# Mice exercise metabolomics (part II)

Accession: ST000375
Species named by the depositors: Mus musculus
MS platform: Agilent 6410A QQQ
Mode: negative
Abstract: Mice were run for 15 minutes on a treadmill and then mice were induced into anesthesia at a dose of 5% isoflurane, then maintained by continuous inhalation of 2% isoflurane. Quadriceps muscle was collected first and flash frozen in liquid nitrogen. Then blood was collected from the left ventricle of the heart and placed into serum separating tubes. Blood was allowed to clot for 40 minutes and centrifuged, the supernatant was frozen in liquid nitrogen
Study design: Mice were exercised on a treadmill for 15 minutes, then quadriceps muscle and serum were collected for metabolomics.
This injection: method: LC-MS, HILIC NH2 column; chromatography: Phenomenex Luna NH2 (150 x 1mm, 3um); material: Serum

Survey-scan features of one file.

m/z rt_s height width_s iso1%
134.895 146 5.9e3 31 -
258.922 147 5.1e3 161 -
955.973 148 5.8e4 19 20
996.012 148 1.5e4 23 22
967.000 149 4.5e3 24 24
330.920 149 3.3e3 58 -
271.158 150 5.9e3 5 -
157.125 150 4.2e3 191 -
115.077 150 2.3e3 71 -
235.181 151 8.9e3 5 -
233.156 151 2.9e3 7 -
417.073 153 3.3e3 5 27
136.892 153 2.5e3 25 -
649.074 153 2.4e3 3 -
194.906 154 2.7e3 28 -
263.057 163 2.3e3 11 -
154.950 176 2.3e3 15 -
312.910 177 2.4e3 219 -
172.960 179 6.5e3 232 -
263.056 186 3.0e3 153 16
330.921 199 2.4e3 140 -
325.186 206 2.9e3 10 25
311.170 210 2.6e3 11 23
207.071 213 1.8e4 229 -
285.102 216 5.1e3 228 -
248.974 219 8.7e3 88 -
283.266 230 2.2e4 14 19
255.235 246 1.8e4 27 20
248.045 254 3.1e3 195 -
249.039 264 8.4e3 151 -
227.204 268 2.6e3 34 21
208.073 270 2.7e3 147 -
175.045 272 2.1e4 218 -
193.056 281 3.5e3 216 -
261.058 291 6.4e3 230 -
208.073 311 2.6e3 53 -
283.264 314 4.1e3 10 -
210.932 319 3.5e3 9 -
249.039 322 8.9e3 72 12
247.043 324 2.0e4 221 -
274.054 324 2.7e3 219 -
210.934 337 4.4e3 229 -
232.926 339 4.5e3 72 -
171.140 346 2.6e3 63 16
134.896 354 2.5e3 67 -
330.920 354 2.4e3 49 -
248.045 362 2.9e3 26 -
208.936 370 9.5e3 229 -
157.125 371 4.1e3 65 -
263.056 371 2.4e3 72 -
258.922 373 3.3e3 17 -
176.047 377 3.0e3 218 -
980.017 382 6.2e4 331 22
805.986 382 1.3e4 4 -
157.133 384 2.9e3 6 -
208.944 386 8.4e3 6 -
248.982 386 6.8e3 6 -
261.066 386 5.2e3 6 -
285.110 386 4.3e3 6 21
172.967 386 5.5e3 6 -
283.274 386 4.0e3 6 -
210.942 386 3.9e3 6 -
247.051 387 1.9e4 6 -
255.243 387 8.5e3 6 17
263.065 387 2.3e3 6 -
955.972 391 2.7e4 263 -
157.125 392 3.2e3 206 -
143.109 397 4.6e3 17 14
208.074 398 2.4e3 22 -
285.103 401 4.5e3 22 -
154.948 402 2.3e3 14 -
210.934 403 4.1e3 22 -
248.975 404 6.9e3 23 -
175.046 409 2.1e4 23 -
255.235 410 8.9e3 23 -
172.961 413 5.5e3 29 -
283.266 416 4.4e3 361 24
248.046 416 2.8e3 27 -
175.045 419 2.2e4 186 14
248.044 420 2.7e3 33 -
207.071 421 1.6e4 206 -
285.103 428 4.7e3 204 26
193.056 430 3.4e3 91 -
208.073 432 2.4e3 29 -
154.949 442 2.8e3 176 -
115.079 443 3.1e3 15 -
255.235 453 9.1e3 182 -
157.124 456 2.5e3 7 -
208.073 457 2.4e3 133 -
176.047 490 3.0e3 170 -
325.022 520 2.3e3 39 -
197.809 525 2.6e3 156 -
193.056 537 2.7e3 132 -
248.974 555 7.8e3 159 -
208.936 571 1.2e4 206 -
261.058 571 5.9e3 206 -
312.908 571 2.9e3 12 35
312.910 572 2.6e3 166 -
330.921 573 3.0e3 24 -
247.042 574 2.4e4 28 15
